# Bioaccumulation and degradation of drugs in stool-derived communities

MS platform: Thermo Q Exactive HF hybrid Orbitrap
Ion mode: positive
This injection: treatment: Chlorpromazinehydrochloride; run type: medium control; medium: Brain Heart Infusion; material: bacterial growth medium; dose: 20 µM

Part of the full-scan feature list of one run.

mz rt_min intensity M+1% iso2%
662.3257 2.73 1.6e6 42 -
450.2560 2.73 1.5e6 - -
134.0812 2.73 1.5e6 - -
458.2248 2.73 1.3e6 - -
318.1850 2.73 6.7e5 - -
212.1031 2.73 6.5e5 - -
609.2282 2.73 6.2e5 - -
148.0427 2.73 5.2e5 - -
224.1129 2.73 5.2e5 - -
274.1515 2.73 4.6e5 - -
608.2953 2.73 4.1e5 - -
447.2086 2.73 3.9e5 - -
472.2042 2.73 3.9e5 - -
278.1239 2.73 3.7e5 - -
279.1591 2.73 3.3e5 - -
376.1715 2.74 3.0e6 15 -
212.1758 2.74 2.0e6 - -
528.2661 2.74 1.9e6 26 -
251.1502 2.74 1.8e6 - -
416.2868 2.74 1.6e6 17 -
559.3272 2.74 1.1e6 25 -
284.1970 2.74 1.0e6 - -
338.1350 2.74 9.3e5 - -
515.2829 2.74 8.2e5 - -
282.1814 2.74 7.9e5 - -
385.2559 2.74 7.6e5 - -
471.2565 2.74 6.6e5 - -
387.1510 2.74 6.1e5 - -
444.2926 2.74 6.1e5 - -
269.1244 2.74 5.0e5 - -
540.3177 2.74 4.3e5 - -
239.1137 2.74 4.3e5 - -
567.2755 2.74 3.5e5 - -
357.1770 2.74 3.8e6 - -
91.5521 2.74 2.6e6 - -
110.0715 2.74 2.3e6 - -
157.0972 2.74 2.2e6 - -
91.5540 2.74 1.8e6 - -
129.1023 2.74 1.5e6 - -
316.1505 2.74 1.4e6 - -
478.2302 2.74 1.3e6 36 -
275.1351 2.74 1.2e6 - -
516.2668 2.74 1.1e6 - -
393.2500 2.74 1.0e6 - -
386.2035 2.74 9.4e5 - -
64.7019 2.74 8.3e5 - -
322.1432 2.74 7.8e5 - -
430.3023 2.74 7.5e5 - -
166.0609 2.74 6.4e5 - -
288.1667 2.74 6.2e5 - -
223.1554 2.74 6.0e5 - -
227.1391 2.74 5.8e5 - -
638.4236 2.74 5.8e5 - -
234.1238 2.74 5.6e5 - -
291.6660 2.74 4.9e5 - -
91.8030 2.74 4.7e5 - -
64.7030 2.74 4.5e5 - -
302.1455 2.74 3.9e5 - -
476.2625 2.74 3.7e5 - -
91.8047 2.74 3.6e5 - -
300.1556 2.74 3.3e5 - -
359.2653 2.75 3.7e6 - -
310.1399 2.75 2.9e6 - -
231.1107 2.75 1.8e6 - -
595.3203 2.75 1.8e6 27 -
263.1141 2.75 1.7e6 - -
543.2772 2.75 1.2e6 - -
328.1977 2.75 1.2e6 - -
375.2390 2.75 9.7e5 - -
218.1137 2.75 7.8e5 - -
474.3289 2.75 7.7e5 - -
562.2719 2.75 7.7e5 - -
295.2493 2.75 6.8e5 - -
284.1219 2.75 6.6e5 - -
279.1453 2.75 6.6e5 - -
496.7618 2.75 6.5e5 - -
674.2993 2.75 6.2e5 - -
326.1348 2.75 6.2e5 - -
661.2857 2.75 5.0e5 - -
490.2508 2.75 4.6e5 - -
265.1298 2.75 4.5e5 - -
363.1871 2.75 4.4e5 - -
388.1955 2.75 4.0e5 - -
360.1500 2.76 2.3e6 - -
573.3145 2.76 2.2e6 34 -
179.1284 2.76 9.5e5 - -
659.3365 2.76 8.7e5 - -
654.8626 2.76 5.4e5 - -
557.2928 2.76 4.4e5 - -
458.3088 2.76 4.3e5 - -
319.7154 2.76 3.2e5 - -
374.6886 2.77 4.6e6 76 -
334.1608 2.77 4.2e6 18 -
336.2281 2.77 3.3e6 19 -
142.0975 2.77 3.0e6 - -
345.2497 2.77 2.4e6 - -
422.2494 2.77 1.8e6 - -
687.3321 2.77 1.8e6 66 -
357.2497 2.77 1.6e6 27 -
557.3659 2.77 1.3e6 - -
287.1170 2.77 1.3e6 - -
254.6477 2.77 7.7e5 - -
193.1316 2.77 5.9e5 - -
182.9852 2.77 5.1e5 - -
601.3195 2.77 4.5e5 - -
274.1763 2.77 4.2e5 - -
647.3246 2.77 4.2e5 - -
465.1651 2.77 4.3e6 24 -
149.0266 2.77 3.6e6 - -
368.2295 2.77 2.6e6 20 -
233.1496 2.77 2.6e6 - -
253.0932 2.77 2.5e6 - -
653.3618 2.77 1.5e6 - -
722.3175 2.77 1.4e6 34 -
188.0351 2.77 1.4e6 - -
357.1882 2.77 1.3e6 - -
304.1614 2.77 1.3e6 - -
170.1652 2.77 1.1e6 - -
180.0866 2.77 9.5e5 - -
432.2078 2.77 9.4e5 - -
74.0241 2.77 9.0e5 - -
334.1436 2.77 6.7e5 - -
167.0527 2.77 6.0e5 - -
129.1387 2.77 5.4e5 - -
340.1978 2.78 3.5e6 21 -
364.1614 2.78 2.0e6 - -
274.0919 2.78 2.0e6 - -
231.0977 2.78 1.9e6 - -
383.2039 2.78 1.8e6 - -
502.2507 2.78 1.6e6 - -
345.1767 2.78 1.5e6 - -
487.2169 2.78 1.5e6 - -
499.2589 2.78 1.0e6 - -
693.2491 2.78 9.0e5 - -
303.1454 2.78 8.8e5 - -
253.1295 2.78 7.2e5 - -
429.7309 2.78 4.0e5 - -
230.1862 2.79 4.1e6 - -
263.1063 2.79 2.7e6 - -
361.1980 2.79 1.1e6 - -
423.2598 2.79 1.1e6 - -
408.1975 2.79 9.8e5 - -
327.1662 2.79 8.3e5 - -
241.1296 2.79 5.0e5 - -
184.0733 2.79 3.5e6 - -
656.3799 2.79 2.8e6 39 -
389.2031 2.79 2.7e6 - -
125.0001 2.79 2.3e6 - -
519.2295 2.79 2.3e6 - -
259.2765 2.79 1.5e6 - -
256.9516 2.79 1.3e6 - -
64.7776 2.79 1.3e6 - -
198.1236 2.79 1.3e6 - -
265.0850 2.79 1.2e6 - -
328.6935 2.79 1.2e6 55 -
64.7787 2.79 1.0e6 - -
296.0657 2.79 8.8e5 - -
390.7523 2.79 7.3e5 - -
430.2775 2.79 6.4e5 - -
136.0619 2.79 6.0e5 - -
71.0740 2.79 4.7e5 - -
109.0689 2.80 2.8e6 - -
545.3075 2.80 2.5e6 - -
252.1710 2.80 2.1e6 - -
551.2860 2.80 1.5e6 - -
612.3005 2.80 1.1e6 - -
289.1509 2.80 1.0e6 - -
608.2957 2.80 9.9e5 - -
650.3663 2.80 9.8e5 69 -
573.2883 2.80 9.2e5 - -
333.1659 2.80 8.7e5 - -
433.1928 2.80 8.5e5 - -
338.1828 2.80 8.4e5 - -
360.2686 2.80 8.0e5 - -
512.2490 2.80 7.9e5 - -
303.1547 2.80 6.5e5 - -
404.2140 2.80 5.0e5 - -
289.1985 2.80 4.4e5 - -
376.1911 2.80 4.2e5 - -
502.3232 2.80 4.1e5 - -
333.1920 2.80 3.9e6 - -
437.2508 2.80 3.3e6 22 -
477.2194 2.80 2.5e6 20 -
325.0429 2.80 1.7e6 - -
329.1822 2.80 1.7e6 - -
227.1028 2.80 1.2e6 - -
440.2255 2.80 1.1e6 - -
598.3923 2.80 1.0e6 - -
342.0699 2.80 9.2e5 - -
239.1392 2.80 8.9e5 - -
780.4976 2.80 8.4e5 - -
423.2355 2.80 7.1e5 - -
243.1702 2.80 6.8e5 - -
424.2191 2.80 6.2e5 - -
346.1613 2.80 5.3e5 - -
411.2351 2.80 5.2e5 - -
101.0713 2.80 4.2e5 - -
67.2896 2.80 3.3e5 - -
588.2993 2.81 2.5e6 30 -
362.1559 2.81 2.3e6 - -
274.1398 2.81 1.4e6 - -
390.1979 2.81 1.3e6 - -
292.1501 2.81 9.9e5 - -
606.2619 2.81 8.8e5 - -
245.1262 2.81 8.4e5 - -
61.0317 2.81 8.3e5 - -
660.3199 2.81 7.9e5 - -
488.3080 2.81 7.6e5 - -
467.2615 2.81 6.6e5 - -
61.0326 2.81 6.5e5 - -
415.2271 2.81 6.3e5 - -
449.2238 2.81 6.0e5 - -
239.1505 2.81 6.0e5 - -
63.2034 2.81 5.7e5 - -
394.1275 2.81 5.6e5 - -
116.0345 2.82 4.1e6 - -
319.1403 2.82 2.6e6 - -
453.2462 2.82 2.0e6 - -
302.1350 2.82 1.8e6 - -
398.2040 2.82 1.5e6 - -
199.0827 2.82 1.5e6 - -
436.2404 2.82 1.2e6 - -
65.0485 2.82 7.6e5 - -
460.3132 2.82 7.4e5 - -
150.0761 2.82 7.2e5 - -
226.1550 2.82 7.0e5 - -
442.2777 2.82 7.0e5 - -
98.0240 2.82 6.7e5 - -
302.5227 2.82 6.3e5 - -
72.0500 2.82 6.2e5 - -
70.0293 2.82 6.0e5 - -
65.0496 2.82 6.0e5 - -
377.2012 2.82 5.8e5 - -
359.1561 2.82 5.6e5 - -
248.1132 2.82 5.5e5 - -
142.2074 2.82 3.7e5 - -
631.3237 2.82 3.7e6 34 -
385.1290 2.82 2.9e6 20 -
389.2509 2.82 2.9e6 18 -
151.0794 2.82 2.5e6 - -
275.1253 2.82 1.8e6 - -
162.0761 2.82 1.5e6 - -
149.0576 2.82 1.4e6 - -
428.2867 2.82 1.3e6 - -
387.1990 2.82 9.8e5 - -
299.1005 2.82 9.8e5 - -
395.2292 2.82 9.3e5 - -
531.2774 2.82 8.7e5 - -
370.2087 2.82 8.6e5 - -
134.0580 2.82 7.3e5 - -
486.2335 2.82 7.2e5 - -
391.1824 2.82 7.1e5 - -
155.0428 2.82 6.9e5 - -
647.3613 2.82 6.2e5 - -
377.2220 2.82 5.6e5 - -
446.2975 2.82 5.1e5 - -
367.1717 2.82 4.5e5 - -
188.1758 2.83 4.3e6 - -
359.2404 2.83 3.7e6 18 -
201.0872 2.83 2.3e6 - -
678.3210 2.83 2.2e6 38 -
620.2778 2.83 2.1e6 - -
85.0482 2.83 1.7e6 - -
343.1727 2.83 1.6e6 - -
248.1243 2.83 1.3e6 - -
402.2716 2.83 1.3e6 - -
393.2248 2.83 1.1e6 - -
131.0340 2.83 9.1e5 - -
371.2404 2.83 8.7e5 - -
599.8569 2.83 8.5e5 - -
417.1983 2.83 7.5e5 - -
448.1830 2.83 7.1e5 - -
241.6579 2.83 6.6e5 - -
509.2727 2.83 5.8e5 - -
504.2301 2.83 5.6e5 - -
264.1082 2.83 5.6e5 - -
457.2407 2.83 5.4e5 - -
232.1193 2.83 5.2e5 - -
420.2093 2.83 4.6e5 - -
422.2397 2.83 4.5e5 - -
494.2727 2.83 4.4e5 - -
124.0396 2.83 3.4e5 - -
159.0765 2.84 4.4e6 - -
301.1508 2.84 2.9e6 - -
238.1551 2.84 2.7e6 16 -
566.2935 2.84 2.4e6 27 -
283.6504 2.84 2.0e6 - -
379.2091 2.84 1.4e6 - -
218.1863 2.84 1.1e6 - -
189.0872 2.84 9.3e5 - -
354.2135 2.84 8.3e5 - -
359.1928 2.84 8.0e5 - -
388.2191 2.84 7.7e5 - -
186.1238 2.84 7.7e5 - -
228.1709 2.84 6.7e5 - -
458.2976 2.84 5.6e5 - -
540.2762 2.84 5.1e5 - -
374.1557 2.84 4.8e5 - -
545.2574 2.84 4.1e5 - -
238.0452 2.84 3.6e5 - -
144.1019 2.84 3.6e5 - -
203.1393 2.84 3.8e6 - -
204.0980 2.84 2.7e6 - -
458.2245 2.84 2.0e6 23 -
364.1537 2.84 1.9e6 - -
131.1293 2.84 1.8e6 - -
212.1395 2.84 1.7e6 - -
415.1939 2.84 1.6e6 - -
447.2275 2.84 1.6e6 33 -
198.0527 2.84 1.5e6 - -
373.2561 2.84 1.5e6 - -
365.2185 2.84 1.2e6 - -
408.2343 2.84 1.0e6 - -
178.0904 2.84 8.4e5 - -
99.3035 2.84 5.6e5 - -
254.1501 2.84 5.5e5 - -
113.0712 2.84 4.5e5 - -
99.3054 2.84 4.3e5 - -
272.1242 2.84 4.1e5 - -
451.2298 2.84 3.9e5 - -
552.2305 2.85 4.8e6 27 -
326.1825 2.85 4.7e6 14 -
454.3027 2.85 3.1e6 24 -
282.1184 2.85 3.0e6 15 -
274.2126 2.85 2.9e6 - -
713.4195 2.85 2.7e6 37 -
227.6549 2.85 1.8e6 - -
343.2342 2.85 1.6e6 - -
511.2509 2.85 1.5e6 - -
446.2249 2.85 1.2e6 - -
164.1290 2.85 9.1e5 - -
460.2338 2.85 7.3e5 - -
372.1881 2.85 6.0e5 - -
649.8642 2.85 6.0e5 - -
173.0210 2.85 3.8e5 - -
334.1611 2.86 4.6e6 14 -
644.3073 2.86 4.3e6 38 10
290.1348 2.86 4.3e6 10 -
170.0925 2.86 3.7e6 - -
341.2184 2.86 2.8e6 - -
723.3651 2.86 2.6e6 85 -
315.1662 2.86 2.0e6 - -
403.2303 2.86 1.7e6 - -
213.1711 2.86 1.7e6 - -
278.1350 2.86 1.5e6 - -
502.2990 2.86 1.4e6 - -
519.2932 2.86 1.3e6 - -
211.1079 2.86 1.3e6 - -
319.1502 2.86 1.2e6 - -
351.2030 2.86 1.2e6 - -
679.6847 2.86 1.1e6 75 -
374.2041 2.86 7.7e5 - -
131.3328 2.86 7.3e5 - -
533.2675 2.86 7.2e5 85 -
157.1336 2.86 6.8e5 - -
251.6532 2.86 5.9e5 - -
434.2246 2.86 5.5e5 - -
131.3358 2.86 5.1e5 - -
272.1971 2.86 5.0e5 - -
757.3734 2.86 4.7e5 - -
264.1690 2.86 4.7e5 - -
558.2880 2.86 4.2e5 - -
252.1079 2.86 3.4e6 14 -
463.2039 2.86 2.2e6 23 34
234.0974 2.86 2.1e6 - -
387.1875 2.86 2.0e6 - -
348.0708 2.86 1.3e6 - -
450.2574 2.86 1.1e6 - -
428.2142 2.86 8.5e5 - -
287.1173 2.86 7.5e5 - -
214.6344 2.86 7.0e5 - -
529.3350 2.86 7.0e5 - -
507.2692 2.86 6.3e5 - -
485.2354 2.86 5.6e5 - -
427.2303 2.86 4.7e5 - -
369.7296 2.86 4.3e5 - -
355.7137 2.86 3.8e5 - -
501.1939 2.86 3.8e5 - -
332.1457 2.86 3.7e5 - -
428.2618 2.87 2.3e6 19 -
442.7479 2.87 2.2e6 39 -
443.2181 2.87 1.6e6 45 -
365.1054 2.87 1.5e6 - -
409.2201 2.87 1.1e6 - -
559.2719 2.87 9.1e5 - -
403.1824 2.87 8.9e5 - -
288.2279 2.87 8.4e5 - -
358.1722 2.87 8.2e5 - -
300.1667 2.87 7.6e5 - -
325.1131 2.87 6.9e5 - -
409.2445 2.87 6.0e5 - -
268.1656 2.87 5.0e5 - -
373.1830 2.87 4.6e5 - -
103.1233 2.87 4.0e5 - -
206.1521 2.88 4.7e6 22 -
405.1982 2.88 3.4e6 15 -
416.2143 2.88 2.6e6 21 -
600.2989 2.88 2.4e6 31 -
418.2663 2.88 1.8e6 - -
724.3154 2.88 1.4e6 32 -
